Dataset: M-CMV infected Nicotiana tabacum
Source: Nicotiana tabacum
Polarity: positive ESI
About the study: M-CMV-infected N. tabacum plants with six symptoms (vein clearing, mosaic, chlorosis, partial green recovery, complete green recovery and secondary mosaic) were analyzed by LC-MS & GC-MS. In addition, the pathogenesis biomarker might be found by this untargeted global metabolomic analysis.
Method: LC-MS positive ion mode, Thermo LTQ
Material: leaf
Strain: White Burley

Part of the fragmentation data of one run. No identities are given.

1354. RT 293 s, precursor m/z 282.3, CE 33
m/e  Rel. Int.
250.3  1000
251.4  106

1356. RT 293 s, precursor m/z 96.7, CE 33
m/e  Rel. Int.
68.9  19
96.9  1000

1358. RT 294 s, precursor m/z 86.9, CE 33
m/e  Rel. Int.
68.9  15
86.9  1000

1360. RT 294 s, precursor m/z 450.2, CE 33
m/e  Rel. Int.
300.3  29
411.3  22
414.8  86
415.4  1000
417.3  25
431.3  77
433.1  689

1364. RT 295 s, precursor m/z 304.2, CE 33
m/e  Rel. Int.
90.9  110
122.0  60
199.2  156
212.2  1000
213.3  158
257.2  28
267.2  36
285.3  164
286.3  224
287.0  865

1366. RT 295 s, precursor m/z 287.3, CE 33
m/e  Rel. Int.
87.9  63
102.1  65
106.0  103
145.1  31
159.1  23
173.2  22
187.3  27
199.2  33
203.1  42
213.1  43
227.4  31
229.3  91
231.3  25
244.3  60
268.4  157
269.3  446
270.3  1000

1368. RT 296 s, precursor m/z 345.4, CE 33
m/e  Rel. Int.
209.2  52
211.1  127
217.1  60
239.3  87
256.2  44
261.1  46
263.1  51
273.3  113
285.4  78
288.2  45
291.1  182
292.5  52
299.2  173
300.2  56
303.3  50
308.6  65
309.3  312
310.2  122
313.3  47
326.5  318
327.3  1000
328.2  214

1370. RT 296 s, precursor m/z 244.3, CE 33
m/e  Rel. Int.
226.2  1000
227.2  176

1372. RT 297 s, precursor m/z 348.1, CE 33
m/e  Rel. Int.
155.0  64
173.0  195
195.2  178
213.0  1000
277.2  23
295.2  289
312.9  182

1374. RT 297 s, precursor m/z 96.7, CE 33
m/e  Rel. Int.
68.9  6
97.0  1000

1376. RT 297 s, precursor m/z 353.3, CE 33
m/e  Rel. Int.
235.2  398
236.3  37
253.2  97
299.2  24
317.4  140
325.3  326
326.4  121
335.2  1000
336.4  157

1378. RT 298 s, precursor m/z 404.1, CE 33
m/e  Rel. Int.
369.4  30
385.4  33
387.2  1000

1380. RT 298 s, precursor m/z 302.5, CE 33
m/e  Rel. Int.
88.0  23
102.0  59
106.0  89
258.2  49
284.4  1000
285.4  191

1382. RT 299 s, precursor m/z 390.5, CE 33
m/e  Rel. Int.
284.5  378
285.4  65
328.4  1000
329.4  236
372.6  98
373.5  36

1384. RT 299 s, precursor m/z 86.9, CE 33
m/e  Rel. Int.
69.0  15
86.9  1000

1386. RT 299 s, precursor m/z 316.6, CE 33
m/e  Rel. Int.
106.0  1000
107.0  43
135.1  28
269.1  37
271.2  44
272.4  21
280.3  58
281.4  27
297.2  26
298.5  632
299.5  155

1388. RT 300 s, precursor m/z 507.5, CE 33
m/e  Rel. Int.
203.1  69
327.3  1000
328.4  186
329.4  206
330.4  38

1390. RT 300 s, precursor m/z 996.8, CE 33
m/e  Rel. Int.
504.4  165
629.1  63
713.5  88
714.5  63
731.5  1000
732.5  373
733.5  130
784.0  134
784.7  66
792.8  102
812.5  73
821.2  96
853.7  112
868.9  83
878.3  101
902.8  70
903.5  621
918.4  156
919.3  86
927.4  183
932.6  119
936.2  85

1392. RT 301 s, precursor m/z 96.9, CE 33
m/e  Rel. Int.
95.9  1000
96.9  474

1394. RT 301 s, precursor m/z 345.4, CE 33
m/e  Rel. Int.
193.2  48
245.2  53
250.8  43
258.5  34
261.3  33
273.2  32
284.4  267
285.3  50
291.4  115
298.3  91
299.3  115
301.4  61
302.4  70
309.2  272
310.3  100
312.1  74
313.1  129
314.0  58
317.3  52
326.2  337
327.2  1000
328.2  278

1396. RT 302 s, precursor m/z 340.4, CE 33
m/e  Rel. Int.
305.2  86
321.3  55
323.2  1000

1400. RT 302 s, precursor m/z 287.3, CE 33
m/e  Rel. Int.
109.1  55
145.1  65
163.1  67
173.2  53
177.0  89
185.2  57
187.1  119
189.1  77
199.2  93
203.2  66
213.2  111
215.2  54
219.3  99
227.0  117
229.2  146
231.1  119
241.2  60
245.3  65
259.3  134
268.4  144
269.3  1000
270.2  69

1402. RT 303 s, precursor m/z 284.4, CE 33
m/e  Rel. Int.
84.9  943
95.2  249
109.1  328
110.9  374
134.9  266
153.9  323
203.4  358
211.2  364
213.0  266
215.5  205
216.9  365
238.4  240
239.4  251
242.4  273
247.7  551
249.5  680
251.6  540
265.1  384
266.4  586
267.2  1000
268.4  908
284.6  893

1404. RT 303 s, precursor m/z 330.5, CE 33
m/e  Rel. Int.
102.0  33
105.8  51
286.4  54
294.0  48
312.4  1000
313.5  217

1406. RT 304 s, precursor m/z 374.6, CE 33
m/e  Rel. Int.
268.3  20
312.5  1000
313.5  210
355.3  37
356.5  118
357.5  45

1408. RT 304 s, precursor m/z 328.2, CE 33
m/e  Rel. Int.
257.3  66
275.3  864
293.2  1000
310.3  63
311.2  26

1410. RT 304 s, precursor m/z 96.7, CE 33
m/e  Rel. Int.
79.1  2
96.8  1000

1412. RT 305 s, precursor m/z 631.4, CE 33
m/e  Rel. Int.
381.3  45
469.3  1000
470.3  182

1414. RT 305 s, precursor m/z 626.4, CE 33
m/e  Rel. Int.
239.0  63
253.1  43
341.0  199
428.5  209
429.1  1000
464.3  56

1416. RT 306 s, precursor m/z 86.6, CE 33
m/e  Rel. Int.
69.0  6
86.9  1000

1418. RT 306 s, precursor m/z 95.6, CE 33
m/e  Rel. Int.
62.9  1
95.8  1000

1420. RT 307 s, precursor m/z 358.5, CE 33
m/e  Rel. Int.
106.1  33
190.1  79
217.1  30
313.2  66
314.3  51
339.4  57
340.5  1000
341.6  236

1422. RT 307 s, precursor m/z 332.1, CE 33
m/e  Rel. Int.
149.0  134
313.4  45
315.0  1000

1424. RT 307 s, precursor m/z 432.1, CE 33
m/e  Rel. Int.
397.4  21
415.2  1000

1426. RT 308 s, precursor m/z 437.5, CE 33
m/e  Rel. Int.
209.1  91
243.2  20
259.2  20
303.3  1000
304.2  176
377.1  56
401.3  40
405.2  20
407.5  84
418.6  78
419.2  276
420.3  100

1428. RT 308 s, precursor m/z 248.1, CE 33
m/e  Rel. Int.
231.1  1000

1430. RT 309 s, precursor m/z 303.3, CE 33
m/e  Rel. Int.
121.1  38
161.1  59
163.2  110
175.1  54
177.0  44
179.1  34
181.2  55
187.1  36
201.3  41
203.3  37
205.2  42
225.3  40
227.1  145
229.2  53
241.4  33
243.2  95
245.2  130
247.4  40
257.3  149
261.2  33
267.3  187
285.2  1000

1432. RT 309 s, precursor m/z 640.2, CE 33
m/e  Rel. Int.
239.1  22
253.2  74
341.1  64
354.9  135
442.5  169
443.1  1000
478.2  42

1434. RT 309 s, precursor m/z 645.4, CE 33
m/e  Rel. Int.
381.4  32
395.3  25
483.4  1000
484.5  204

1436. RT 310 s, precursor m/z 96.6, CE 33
m/e  Rel. Int.
96.0  1000
97.0  263

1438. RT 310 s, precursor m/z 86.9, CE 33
m/e  Rel. Int.
85.8  103
86.9  1000

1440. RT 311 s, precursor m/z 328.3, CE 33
m/e  Rel. Int.
109.0  23
121.1  32
131.0  22
137.1  22
145.1  28
155.1  200
159.0  30
171.1  53
172.9  199
197.1  21
199.1  41
211.2  23
217.1  25
235.2  99
239.3  176
257.3  159
265.2  21
275.2  1000
293.3  426
309.5  60
310.4  58
311.4  31

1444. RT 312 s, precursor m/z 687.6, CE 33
m/e  Rel. Int.
319.3  33
381.4  39
395.3  39
483.4  1000
484.4  204

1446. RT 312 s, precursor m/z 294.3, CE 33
m/e  Rel. Int.
221.2  829
226.9  41
275.3  85
277.0  1000

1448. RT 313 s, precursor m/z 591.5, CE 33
m/e  Rel. Int.
183.2  108
205.1  82
247.4  82
359.6  76
428.5  690
429.5  1000
434.5  114
462.4  120
522.1  106
524.4  115
529.6  121
531.8  165
544.2  126
545.2  234
547.6  116
555.5  85
558.2  107
559.6  85
560.4  85
561.2  81
573.2  185
574.8  94

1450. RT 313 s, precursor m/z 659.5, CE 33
m/e  Rel. Int.
395.4  60
497.4  1000
498.4  233
557.4  22

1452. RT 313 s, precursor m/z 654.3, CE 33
m/e  Rel. Int.
253.1  115
354.4  41
355.1  202
456.5  215
457.1  1000
492.2  39

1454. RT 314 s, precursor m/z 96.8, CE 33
m/e  Rel. Int.
95.9  1000
96.8  273

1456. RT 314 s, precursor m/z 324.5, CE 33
m/e  Rel. Int.
99.9  363
113.0  105
207.3  38
220.2  48
221.2  122
235.3  57
239.3  64
243.3  43
244.3  68
250.4  72
258.2  81
259.3  51
261.3  64
262.4  76
263.3  46
280.3  106
286.3  91
287.4  250
288.4  267
305.3  471
306.4  1000
307.4  183

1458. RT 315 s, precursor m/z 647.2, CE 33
m/e  Rel. Int.
305.5  21
306.3  22
322.3  44
323.4  550
324.3  1000
325.4  23

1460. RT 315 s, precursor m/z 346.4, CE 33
m/e  Rel. Int.
126.9  69
177.2  87
194.2  64
213.2  117
240.3  207
241.6  198
242.7  393
254.1  55
263.4  53
267.5  60
296.3  67
299.6  90
309.1  63
311.4  240
314.5  166
315.5  243
317.5  100
326.2  160
327.4  1000
328.7  453
329.5  428
346.2  345

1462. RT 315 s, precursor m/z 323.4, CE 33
m/e  Rel. Int.
100.0  287
113.1  76
219.4  50
220.3  48
221.2  102
235.3  67
239.3  73
243.2  54
244.4  111
250.4  54
258.3  65
259.4  50
261.4  84
262.2  59
277.2  62
280.2  72
286.3  153
287.4  285
288.4  210
304.6  161
305.5  725
306.4  1000

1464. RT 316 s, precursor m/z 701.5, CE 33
m/e  Rel. Int.
395.3  93
396.4  23
497.4  1000
498.5  215
599.4  29

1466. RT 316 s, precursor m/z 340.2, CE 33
m/e  Rel. Int.
136.9  42
177.1  66
179.2  26
195.2  48
203.1  114
221.2  56
229.2  81
243.3  224
259.3  30
260.6  71
261.2  370
269.3  160
287.3  748
303.8  38
304.5  135
305.4  85
312.1  56
322.1  1000
323.1  29

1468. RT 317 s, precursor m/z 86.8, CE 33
m/e  Rel. Int.
85.9  64
86.9  1000

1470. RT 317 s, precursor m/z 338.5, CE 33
m/e  Rel. Int.
135.1  38
149.1  46
156.2  32
163.2  49
170.2  34
177.3  33
184.2  45
191.2  33
198.1  37
205.2  30
212.3  50
226.3  53
233.2  30
240.2  65
254.4  72
268.3  45
282.4  52
303.4  684
304.4  66
319.4  59
321.4  1000
322.5  86

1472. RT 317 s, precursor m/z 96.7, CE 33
m/e  Rel. Int.
95.8  1000
96.8  229

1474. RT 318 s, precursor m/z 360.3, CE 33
m/e  Rel. Int.
162.9  184
341.3  23
342.8  1000

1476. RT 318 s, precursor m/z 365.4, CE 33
m/e  Rel. Int.
159.0  27
237.1  31
243.0  1000
244.1  115
263.4  44
267.5  34
273.4  38
297.0  37
301.1  50
305.3  30
307.3  29
315.1  43
318.3  26
319.3  146
320.4  54
329.3  83
332.0  41
333.3  212
346.4  164
347.3  232
348.2  64
351.5  26

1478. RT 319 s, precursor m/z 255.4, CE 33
m/e  Rel. Int.
130.0  1000
131.0  80
156.1  119
